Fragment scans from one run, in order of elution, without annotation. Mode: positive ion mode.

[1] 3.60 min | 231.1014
{"MZ": [81.0701, 93.0702, 95.0858, 105.0700, 107.0856, 128.0621, 131.0852, 135.1167, 142.0773, 143.0855, 145.0644, 149.1318, 156.0566, 157.0647, 158.0724, 159.0806, 161.0957, 170.0725, 173.0596, 185.0592, 185.1331, 186.0672, 187.0753, 188.0830, 189.0865, 198.0674, 198.1045, 199.0710, 201.0545, 202.0584, 213.1271, 215.0687, 216.0781, 217.0820, 231.1014], "rel": [1, 1, 1, 1, 1, 1, 1, 1, 1, 2, 3, 2, 2, 2, 1, 3, 1, 3, 7, 1, 2, 2, 26, 29, 3, 27, 2, 3, 23, 3, 3, 2, 14, 1, 100]}

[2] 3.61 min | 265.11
{"MZ": [55.9350, 63.9777, 67.0548, 90.9480, 117.0701, 129.0698, 131.0852, 145.0648, 157.0645, 159.0803, 161.0597, 161.0956, 165.9707, 167.0699, 173.0596, 174.0637, 175.0751, 177.0544, 181.0860, 187.0754, 188.0807, 189.0900, 190.0626, 191.0701, 192.0779, 203.0703, 204.0783, 205.0858, 209.0811, 217.0857, 219.1015, 220.1048, 233.0800, 235.0963, 247.0963, 265.1071], "rel": [5, 28, 3, 3, 18, 4, 4, 51, 8, 25, 4, 4, 3, 23, 100, 3, 12, 40, 16, 58, 4, 4, 26, 26, 47, 14, 4, 41, 5, 42, 96, 4, 8, 3, 7, 14]}

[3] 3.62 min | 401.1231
{"MZ": [105.0700, 133.0283, 133.0648, 147.0440, 147.0803, 161.0595, 162.0677, 163.0751, 165.0545, 165.0909, 167.0706, 178.0623, 179.0701, 193.0858, 194.0936, 195.0977, 207.0288, 223.0600], "rel": [5, 5, 9, 8, 3, 8, 2, 6, 13, 2, 2, 5, 11, 9, 100, 6, 6, 6]}

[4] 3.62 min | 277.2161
{"MZ": [67.0549, 69.0703, 79.0546, 81.0702, 83.0495, 93.0702, 95.0857, 99.0807, 105.0700, 107.0856, 109.1013, 119.0855, 121.1011, 123.0803, 123.1169, 133.1009, 135.0804, 135.1167, 137.0957, 145.1009, 147.1164, 149.0961, 149.1323, 151.1116, 159.1167, 161.1322, 171.1167, 173.1321, 175.1478, 185.1322, 199.1478, 201.1628, 203.1428, 241.1947, 259.2052, 277.2156], "rel": [10, 14, 9, 32, 62, 26, 35, 10, 18, 31, 40, 26, 82, 11, 23, 18, 21, 45, 12, 13, 14, 22, 10, 9, 9, 38, 12, 8, 24, 12, 8, 10, 13, 32, 46, 100]}

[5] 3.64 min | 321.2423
{"MZ": [55.0548, 67.0547, 69.0704, 81.0703, 83.0495, 83.0860, 93.0701, 95.0857, 105.0701, 107.0857, 109.1014, 119.0855, 121.1013, 123.0802, 123.1169, 125.0961, 133.1010, 135.0801, 135.1166, 137.0963, 145.1013, 147.1165, 149.0960, 149.1324, 151.1114, 159.1169, 161.1322, 163.1481, 173.1318, 175.1481, 187.1480, 243.2103, 267.2105, 285.2203, 303.2304, 321.2408], "rel": [21, 20, 30, 67, 59, 19, 51, 93, 47, 91, 98, 57, 100, 29, 43, 21, 61, 31, 80, 35, 31, 85, 21, 48, 41, 34, 60, 23, 37, 23, 40, 37, 24, 36, 44, 100]}

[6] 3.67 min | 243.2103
{"MZ": [55.0549, 57.0705, 67.0547, 69.0703, 79.0544, 81.0702, 83.0858, 91.0543, 93.0701, 95.0857, 97.1013, 105.0700, 107.0856, 109.1012, 119.0854, 121.1010, 123.1166, 131.0854, 133.1010, 135.1165, 145.1010, 147.1165, 148.1197, 149.1322, 159.1165, 161.1321, 163.1480, 173.1322, 174.1367, 175.1477, 185.1321, 187.1478, 188.1513, 201.1636, 215.1792, 243.2103], "rel": [8, 3, 3, 10, 5, 25, 6, 4, 10, 40, 15, 21, 19, 19, 19, 14, 5, 10, 27, 23, 15, 39, 3, 18, 25, 42, 9, 36, 4, 4, 5, 39, 3, 11, 8, 100]}

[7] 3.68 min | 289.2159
{"MZ": [55.0548, 69.0703, 81.0703, 83.0859, 93.0701, 95.0858, 97.1014, 105.0701, 107.0856, 109.1013, 119.0855, 121.1011, 123.1168, 131.0849, 133.1010, 135.1166, 145.1010, 147.1166, 149.1322, 159.1165, 161.1322, 163.1479, 173.1323, 175.1481, 179.1064, 187.1478, 193.1222, 201.1634, 205.1223, 207.1378, 219.1375, 233.1534, 243.2104, 244.2137, 271.2041, 289.2155], "rel": [6, 14, 22, 9, 15, 52, 13, 9, 32, 29, 9, 39, 19, 6, 26, 44, 10, 45, 35, 22, 30, 17, 35, 6, 6, 40, 18, 15, 9, 10, 19, 14, 100, 9, 10, 38]}

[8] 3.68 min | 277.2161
{"MZ": [67.0548, 69.0704, 79.0547, 81.0703, 83.0495, 91.0545, 93.0702, 95.0859, 105.0702, 107.0857, 109.1013, 119.0854, 121.1011, 123.0806, 123.1169, 131.0853, 133.1011, 135.0802, 135.1166, 137.0958, 145.1010, 147.1167, 149.0961, 149.1326, 151.1119, 159.1170, 161.1322, 163.1119, 171.1168, 173.1321, 175.1480, 185.1320, 202.0986, 241.1945, 259.2051, 277.2158], "rel": [33, 32, 33, 70, 61, 18, 83, 82, 44, 68, 65, 51, 100, 19, 30, 26, 52, 27, 82, 24, 32, 35, 28, 24, 22, 28, 23, 19, 23, 20, 23, 18, 28, 45, 37, 99]}

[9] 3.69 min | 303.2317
{"MZ": [69.0705, 81.0703, 83.0858, 93.0705, 95.0858, 97.1017, 105.0700, 107.0858, 109.1013, 119.0855, 121.1013, 131.0854, 133.1012, 135.1167, 137.0960, 145.1011, 147.1166, 151.1115, 159.1164, 161.1322, 163.1119, 171.1164, 173.1323, 177.1268, 185.1330, 187.1478, 189.1269, 201.1637, 211.1474, 227.1790, 229.1588, 243.2103, 245.1895, 267.2102, 285.2206, 303.2310], "rel": [23, 52, 23, 32, 70, 24, 33, 44, 62, 43, 39, 37, 46, 38, 100, 38, 71, 22, 41, 39, 21, 25, 50, 32, 22, 43, 22, 66, 20, 65, 31, 23, 70, 42, 84, 80]}

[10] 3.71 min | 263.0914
{"MZ": [93.0703, 95.0859, 121.1013, 129.0699, 131.0855, 145.0649, 145.1010, 157.0646, 159.0804, 161.0959, 161.1327, 165.0546, 173.0593, 175.0752, 177.0544, 177.0912, 187.0753, 189.0545, 189.0905, 190.0623, 191.0658, 202.0982, 205.0858, 207.0647, 217.0858, 217.1217, 218.0894, 230.1301, 233.0809, 245.0808, 263.0908], "rel": [2, 2, 3, 6, 3, 2, 2, 3, 16, 3, 4, 15, 5, 6, 19, 2, 24, 13, 4, 57, 4, 2, 7, 4, 100, 7, 7, 6, 13, 3, 18]}

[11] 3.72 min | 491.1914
{"MZ": [95.0859, 107.0496, 107.0854, 165.0543, 166.0622, 167.0700, 173.0600, 181.0494, 181.0856, 182.0525, 191.1059, 195.0641, 202.0989, 205.0855, 230.0566, 231.0647, 231.1013, 233.0804, 234.0850, 245.0805, 246.0844, 263.0918, 305.1158, 307.0958, 353.1366, 367.1173, 370.1414, 381.1317, 382.1402, 398.1334], "rel": [2, 5, 4, 20, 5, 16, 9, 52, 34, 4, 3, 4, 2, 4, 3, 2, 2, 45, 3, 100, 9, 3, 3, 4, 4, 11, 3, 4, 4, 3]}

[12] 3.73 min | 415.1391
{"MZ": [79.0545, 83.0859, 97.1014, 107.0497, 107.0857, 125.0961, 131.0857, 145.0645, 159.0806, 165.0545, 166.0598, 167.0699, 173.0596, 181.0499, 181.0862, 187.0755, 203.0701, 205.0859, 217.0853, 231.0652, 263.0900, 317.1015, 329.1012, 344.1255, 351.1211], "rel": [3, 4, 10, 9, 3, 9, 3, 6, 4, 100, 5, 15, 22, 3, 4, 4, 3, 9, 6, 4, 10, 6, 11, 5, 3]}

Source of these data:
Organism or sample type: Euphorbiaceae
MS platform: Q-Exactive Plus
Preparation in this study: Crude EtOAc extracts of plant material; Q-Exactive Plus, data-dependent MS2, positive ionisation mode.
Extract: ethyl acetate
Setting: New Caledonia
Material: plant crude extract
Method: Q-Exactive Plus, ddMS2, positive mode
Project: New Caledonian Euphorbiaceae part1
